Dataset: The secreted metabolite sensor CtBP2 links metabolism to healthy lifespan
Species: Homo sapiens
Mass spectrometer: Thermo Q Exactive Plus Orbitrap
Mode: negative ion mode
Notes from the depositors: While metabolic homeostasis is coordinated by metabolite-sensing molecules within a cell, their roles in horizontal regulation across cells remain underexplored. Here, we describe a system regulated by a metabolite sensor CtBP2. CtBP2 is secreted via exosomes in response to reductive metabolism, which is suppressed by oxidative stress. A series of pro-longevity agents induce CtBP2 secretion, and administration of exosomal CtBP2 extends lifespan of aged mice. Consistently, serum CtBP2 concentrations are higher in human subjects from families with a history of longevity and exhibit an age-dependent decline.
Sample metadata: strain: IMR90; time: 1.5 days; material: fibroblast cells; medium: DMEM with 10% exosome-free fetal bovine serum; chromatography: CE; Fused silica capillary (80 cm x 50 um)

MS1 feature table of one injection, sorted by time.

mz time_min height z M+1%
76.970 9.51 1.9e4 - -
141.017 9.51 1.6e4 - -
334.879 9.52 1.9e4 - -
236.902 9.52 1.5e4 - -
412.882 9.52 8.9e3 - -
96.960 9.53 1.5e4 - -
302.099 9.53 1.4e4 1 12
314.905 9.53 7.4e3 - -
96.968 9.54 7.4e3 - -
94.981 9.55 4.5e4 - -
158.925 9.56 1.1e4 - -
292.923 9.58 1.4e5 - -
108.996 9.58 4.2e4 - -
105.019 9.58 1.1e4 - -
535.084 9.58 6.3e4 2 40
76.970 9.58 2.0e4 - -
267.038 9.58 1.4e4 2 23
110.985 9.58 8.4e3 - -
414.845 9.58 7.5e3 - -
267.289 9.58 5.7e3 - -
633.061 9.59 9.4e3 1 22
356.387 9.60 2.5e4 3 39
584.072 9.60 2.2e4 2 41
536.083 9.60 6.0e3 - -
155.002 9.61 1.4e4 - -
231.027 9.63 9.4e3 - -
233.078 9.63 7.5e3 - -
176.936 9.64 4.4e4 - -
610.799 9.64 3.2e4 - -
488.877 9.65 3.4e4 - -
75.562 9.66 2.2e4 - -
586.854 9.66 1.9e4 - -
684.830 9.66 5.2e3 - -
292.914 9.67 5.1e3 - -
178.973 9.69 5.1e3 - -
259.022 9.70 3.1e4 1 8
356.999 9.70 7.2e3 - -
80.963 9.70 5.0e3 - -
96.960 9.71 2.5e4 - -
424.965 9.71 1.1e4 1 7
326.989 9.72 1.3e4 - -
78.958 9.72 5.2e3 - -
442.017 9.73 1.7e5 1 12
229.012 9.73 4.3e4 1 8
220.505 9.73 2.9e4 - -
362.050 9.73 2.1e4 1 11
522.942 9.73 5.7e3 - -
539.993 9.74 3.6e4 1 11
96.960 9.74 2.3e4 - -
637.970 9.74 1.8e4 1 13
76.970 9.74 1.7e4 - -
735.947 9.74 8.3e3 1 16
382.550 9.75 5.6e4 2 26
254.698 9.75 2.1e4 3 27
766.108 9.75 1.3e4 1 31
383.076 9.75 5.7e3 - -
417.016 9.76 5.8e3 - -
304.061 9.78 9.7e3 - -
390.900 9.79 6.7e4 - -
176.936 9.79 3.9e4 - -
261.038 9.79 7.1e3 - -
275.088 9.80 2.6e4 1 12
331.055 9.82 7.1e3 - -
233.078 9.83 5.1e4 1 9
76.970 9.85 1.9e4 - -
194.937 9.85 1.1e4 - -
89.024 9.86 1.5e5 - -
352.890 9.86 6.5e3 - -
608.836 9.86 6.2e3 - -
76.970 9.89 1.4e4 - -
96.971 9.90 5.6e3 - -
176.936 9.91 3.9e4 - -
259.022 9.91 3.1e4 - -
189.051 9.91 1.3e4 - -
171.041 9.91 9.9e3 - -
356.999 9.91 6.9e3 - -
287.028 9.91 5.7e3 - -
454.976 9.91 4.9e3 - -
90.028 9.92 1.1e5 - -
90.028 9.94 1.4e5 1 2
390.940 9.96 5.5e3 - -
96.960 9.96 2.1e4 - -
208.983 9.96 1.3e4 - -
98.974 9.96 9.3e3 - -
90.028 9.97 2.5e5 1 1
115.021 9.98 5.9e3 - -
187.042 9.99 2.3e5 1 6
187.001 9.99 1.4e5 1 4
710.045 9.99 8.7e4 1 21
186.045 9.99 5.5e4 1 7
179.056 9.99 1.3e4 - -
71.014 9.99 1.3e4 - -
213.009 9.99 8.8e3 - -
201.038 9.99 7.7e3 - -
221.012 9.99 5.9e3 - -
523.998 10.00 3.4e5 1 11
346.055 10.00 2.1e5 1 13
621.975 10.00 1.6e5 1 10
212.507 10.00 8.0e4 - -
719.951 10.00 6.4e4 1 13
